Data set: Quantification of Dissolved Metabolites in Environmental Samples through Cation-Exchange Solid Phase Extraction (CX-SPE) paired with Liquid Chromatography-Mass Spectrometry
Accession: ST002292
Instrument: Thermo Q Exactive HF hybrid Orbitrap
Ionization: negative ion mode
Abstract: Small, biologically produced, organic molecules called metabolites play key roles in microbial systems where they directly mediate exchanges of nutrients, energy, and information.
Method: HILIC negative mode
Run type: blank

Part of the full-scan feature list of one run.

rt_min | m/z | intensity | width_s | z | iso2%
2.28 | 392.110 | 4.5e5 | 6 | 1 | -
2.32 | 153.981 | 1.1e6 | 9 | - | -
2.37 | 92.024 | 8.3e5 | 13 | - | -
2.37 | 136.051 | 5.2e5 | 13 | - | -
2.37 | 68.013 | 5.2e5 | 13 | - | -
2.37 | 148.051 | 5.0e5 | 21 | - | -
2.37 | 122.035 | 4.1e5 | 6 | - | -
2.39 | 96.976 | 5.1e5 | 127 | - | -
2.40 | 238.072 | 2.4e6 | 9 | 1 | 1
2.46 | 168.030 | 6.4e6 | 16 | 1 | 1
2.48 | 217.007 | 4.1e5 | 25 | - | -
2.59 | 206.047 | 6.0e5 | 193 | - | -
2.60 | 96.976 | 5.6e5 | 13 | - | -
2.73 | 92.024 | 6.3e5 | 5 | - | -
2.76 | 167.997 | 7.3e5 | 22 | - | -
2.76 | 96.976 | 5.6e5 | 15 | - | -
2.78 | 185.986 | 1.6e6 | 27 | - | -
2.78 | 229.998 | 6.7e5 | 14 | 1 | 6
2.87 | 228.034 | 9.9e5 | 34 | 1 | -
2.89 | 337.907 | 4.1e5 | 14 | - | -
2.90 | 114.935 | 1.6e6 | 11 | 1 | 48
2.98 | 93.972 | 1.4e6 | 9 | - | -
2.98 | 121.954 | 1.3e6 | 9 | - | -
2.98 | 61.001 | 6.1e5 | 7 | - | -
3.00 | 139.965 | 7.9e7 | 9 | 1 | 5
3.00 | 79.956 | 2.5e6 | 11 | - | -
3.00 | 95.951 | 1.3e6 | 9 | - | -
3.00 | 140.965 | 5.5e5 | 9 | - | -
3.01 | 338.993 | 4.6e5 | 7 | - | -
3.06 | 80.964 | 7.9e5 | 201 | - | -
3.07 | 106.040 | 1.2e7 | 4 | 1 | -
3.07 | 107.035 | 1.7e6 | 4 | - | -
3.07 | 109.040 | 1.5e6 | 4 | 1 | 4
3.07 | 91.029 | 1.2e6 | 4 | - | -
3.07 | 132.056 | 1.1e6 | 4 | 1 | 4
3.07 | 65.013 | 9.3e5 | 4 | - | -
3.07 | 92.024 | 7.3e5 | 4 | - | -
3.07 | 145.051 | 7.2e5 | 4 | - | -
3.07 | 120.056 | 7.1e5 | 4 | - | -
3.07 | 121.051 | 5.8e5 | 4 | - | -
3.07 | 105.045 | 5.5e5 | 4 | - | -
3.07 | 130.040 | 5.5e5 | 4 | - | -
3.07 | 136.051 | 5.0e5 | 4 | - | -
3.07 | 133.051 | 4.9e5 | 4 | - | -
3.07 | 131.035 | 4.7e5 | 4 | - | -
3.07 | 118.040 | 4.4e5 | 4 | - | -
3.07 | 148.051 | 4.3e5 | 4 | - | -
3.07 | 134.035 | 4.3e5 | 4 | - | -
3.09 | 153.981 | 2.6e6 | 12 | 1 | 5
3.09 | 61.987 | 2.1e6 | 7 | - | -
3.14 | 116.928 | 5.2e5 | 28 | - | -
3.15 | 129.060 | 6.3e6 | 14 | 1 | -
3.20 | 79.956 | 5.6e5 | 10 | - | -
3.22 | 119.975 | 7.4e6 | 8 | 1 | 5
3.22 | 152.035 | 2.0e6 | 8 | 1 | -
3.22 | 196.025 | 1.8e6 | 9 | 1 | -
3.23 | 198.041 | 4.2e5 | 12 | 1 | -
3.25 | 96.976 | 6.0e5 | 24 | - | -
3.26 | 106.040 | 1.3e7 | 4 | 1 | 1
3.26 | 107.035 | 1.7e6 | 6 | 1 | -
3.26 | 109.040 | 1.5e6 | 6 | 1 | -
3.26 | 91.029 | 1.3e6 | 6 | - | -
3.26 | 132.056 | 1.3e6 | 4 | 1 | 4
3.26 | 65.013 | 1.1e6 | 11 | - | -
3.26 | 82.040 | 1.0e6 | 9 | - | -
3.26 | 120.056 | 7.8e5 | 4 | 1 | -
3.26 | 92.024 | 7.7e5 | 9 | - | -
3.26 | 145.051 | 7.5e5 | 5 | 1 | -
3.26 | 121.051 | 7.1e5 | 4 | - | -
3.26 | 130.040 | 6.8e5 | 4 | - | -
3.26 | 105.045 | 6.3e5 | 4 | - | -
3.26 | 136.051 | 5.4e5 | 6 | - | -
3.26 | 133.051 | 5.3e5 | 5 | - | -
3.26 | 131.036 | 5.2e5 | 4 | - | -
3.26 | 148.051 | 5.1e5 | 4 | - | -
3.26 | 163.062 | 4.9e5 | 5 | - | -
3.26 | 118.040 | 4.6e5 | 4 | - | -
3.26 | 171.067 | 4.4e5 | 7 | 1 | -
3.26 | 82.029 | 4.3e5 | 9 | - | -
3.28 | 229.018 | 4.9e5 | 19 | 1 | 7
3.29 | 215.002 | 8.4e5 | 12 | 1 | -
3.34 | 96.976 | 6.0e5 | 8 | - | -
3.39 | 133.991 | 6.5e5 | 11 | - | -
3.51 | 168.030 | 1.2e6 | 9 | 1 | -
3.53 | 228.034 | 3.3e6 | 18 | 1 | 5
3.59 | 109.040 | 1.2e6 | 7 | - | -
3.59 | 68.013 | 4.2e5 | 5 | - | -
3.61 | 200.002 | 1.8e6 | 12 | 1 | 5
3.65 | 136.991 | 6.8e6 | 11 | 1 | 5
3.76 | 173.986 | 6.1e6 | 5 | 1 | 4
3.80 | 225.982 | 1.5e6 | 6 | 1 | -
3.81 | 227.997 | 1.2e7 | 6 | 1 | 4
3.84 | 242.013 | 5.4e5 | 12 | 1 | -
3.86 | 215.002 | 7.7e5 | 11 | 1 | -
3.86 | 96.976 | 7.2e5 | 33 | - | -
3.86 | 201.023 | 6.4e5 | 9 | 1 | 6
3.92 | 202.979 | 6.2e5 | 11 | - | -
3.94 | 61.987 | 2.1e6 | 50 | - | -
3.95 | 120.056 | 7.9e5 | 6 | - | -
3.95 | 121.051 | 7.6e5 | 6 | - | -
3.95 | 130.040 | 6.8e5 | 7 | - | -
3.95 | 118.040 | 4.9e5 | 12 | - | -
3.98 | 169.976 | 9.2e5 | 13 | - | -
4.00 | 132.056 | 1.1e6 | 7 | - | -
4.00 | 131.036 | 5.1e5 | 7 | - | -
4.06 | 114.019 | 2.1e6 | 14 | - | -
4.06 | 96.976 | 6.5e5 | 9 | - | -
4.08 | 115.026 | 3.7e6 | 14 | 1 | 1
4.09 | 61.987 | 2.2e6 | 26 | - | -
4.16 | 183.008 | 5.4e5 | 23 | 2 | -
4.17 | 116.928 | 5.1e5 | 55 | - | -
4.25 | 107.043 | 5.4e5 | 8 | - | -
4.25 | 148.051 | 4.4e5 | 7 | - | -
4.31 | 96.976 | 6.7e5 | 15 | - | -
4.33 | 116.928 | 4.9e5 | 25 | - | -
4.41 | 242.013 | 7.6e5 | 16 | 1 | -
4.49 | 209.999 | 4.0e6 | 48 | 2 | -
4.49 | 114.935 | 4.4e5 | 52 | - | -
4.60 | 61.987 | 2.2e6 | 13 | - | -
4.63 | 107.035 | 1.4e6 | 10 | - | -
4.63 | 121.051 | 5.6e5 | 10 | 1 | -
4.63 | 105.045 | 4.4e5 | 10 | - | -
4.68 | 106.040 | 8.3e6 | 9 | 1 | -
4.68 | 109.040 | 1.2e6 | 10 | - | -
4.68 | 91.029 | 9.6e5 | 10 | - | -
4.68 | 65.013 | 8.7e5 | 8 | - | -
4.68 | 92.024 | 6.0e5 | 9 | - | -
4.68 | 145.051 | 5.5e5 | 9 | - | -
4.68 | 133.051 | 4.1e5 | 9 | - | -
4.83 | 106.040 | 1.1e7 | 9 | 1 | -
4.83 | 91.029 | 1.2e6 | 10 | - | -
4.83 | 132.056 | 1.1e6 | 9 | - | -
4.83 | 120.056 | 7.5e5 | 9 | - | -
4.83 | 130.040 | 5.9e5 | 6 | 1 | 6
4.83 | 105.045 | 5.6e5 | 9 | - | -
4.83 | 133.051 | 5.3e5 | 9 | - | -
4.83 | 163.062 | 5.1e5 | 9 | - | -
4.83 | 157.051 | 4.3e5 | 9 | - | -
4.88 | 205.007 | 1.1e6 | 38 | 2 | -
4.90 | 96.976 | 7.0e5 | 47 | - | -
4.94 | 227.997 | 4.5e6 | 35 | 1 | 4
4.94 | 172.958 | 8.3e5 | 121 | - | -
4.94 | 116.928 | 4.6e5 | 24 | - | -
4.98 | 255.233 | 3.1e6 | 372 | 1 | 1
4.98 | 283.265 | 2.2e6 | 252 | 1 | -
4.98 | 107.035 | 2.2e6 | 9 | 1 | -
4.98 | 83.024 | 1.8e6 | 20 | 1 | -
4.98 | 199.007 | 1.5e6 | 4 | - | -
4.98 | 109.040 | 1.4e6 | 9 | - | -
4.98 | 139.965 | 1.2e6 | 4 | - | -
4.98 | 82.040 | 1.0e6 | 9 | - | -
4.98 | 121.051 | 7.2e5 | 9 | - | -
4.98 | 92.024 | 7.1e5 | 9 | - | -
4.98 | 145.051 | 7.1e5 | 9 | 1 | -
4.98 | 131.036 | 4.6e5 | 9 | - | -
4.98 | 136.051 | 4.2e5 | 9 | - | -
4.98 | 134.035 | 4.2e5 | 9 | - | -
4.99 | 65.013 | 7.7e5 | 9 | 1 | -
4.99 | 130.040 | 4.3e5 | 9 | - | -
5.05 | 94.029 | 8.1e5 | 16 | 1 | -
5.20 | 96.976 | 6.4e5 | 34 | - | -
5.26 | 131.036 | 5.5e5 | 7 | - | -
5.26 | 118.040 | 4.1e5 | 10 | - | -
5.27 | 107.035 | 1.7e6 | 14 | - | -
5.27 | 145.051 | 6.8e5 | 14 | 1 | -
5.27 | 120.056 | 5.9e5 | 11 | - | -
5.27 | 130.040 | 5.9e5 | 14 | - | -
5.27 | 107.043 | 5.2e5 | 8 | - | -
5.27 | 61.978 | 5.1e5 | 6 | - | -
5.27 | 133.051 | 4.7e5 | 15 | - | -
5.27 | 121.051 | 4.6e5 | 10 | - | -
5.27 | 171.067 | 4.5e5 | 10 | - | -
5.32 | 163.062 | 5.6e5 | 10 | - | -
5.33 | 65.013 | 1.1e6 | 6 | - | -
5.33 | 92.024 | 6.3e5 | 5 | - | -
5.38 | 61.001 | 4.9e5 | 31 | - | -
5.43 | 61.978 | 9.2e5 | 9 | - | -
5.46 | 107.035 | 1.1e6 | 6 | - | -
5.46 | 61.978 | 1.0e6 | 7 | - | -
5.46 | 145.051 | 4.8e5 | 5 | - | -
5.50 | 250.892 | 4.2e5 | 21 | - | -
5.52 | 248.894 | 9.0e5 | 22 | - | -
5.52 | 61.001 | 5.5e5 | 55 | - | -
5.55 | 61.979 | 1.1e6 | 18 | - | -
5.55 | 130.040 | 4.7e5 | 5 | - | -
5.57 | 106.040 | 9.1e6 | 4 | 1 | -
5.57 | 107.035 | 1.3e6 | 4 | - | -
5.57 | 65.013 | 6.5e5 | 4 | - | -
5.57 | 92.024 | 6.2e5 | 5 | - | -
5.57 | 145.051 | 6.0e5 | 4 | - | -
5.57 | 82.040 | 5.7e5 | 5 | - | -
5.57 | 121.051 | 4.5e5 | 5 | - | -
5.57 | 133.051 | 4.1e5 | 5 | - | -
5.61 | 61.996 | 1.7e6 | 18 | - | -
5.61 | 61.861 | 5.0e5 | 14 | - | -
5.63 | 146.965 | 4.9e6 | 32 | - | -
5.64 | 61.987 | 6.0e8 | 20 | 1 | 1
5.64 | 62.984 | 2.8e6 | 19 | - | -
5.64 | 273.077 | 2.4e6 | 20 | 1 | -
5.64 | 124.983 | 1.1e6 | 21 | - | -
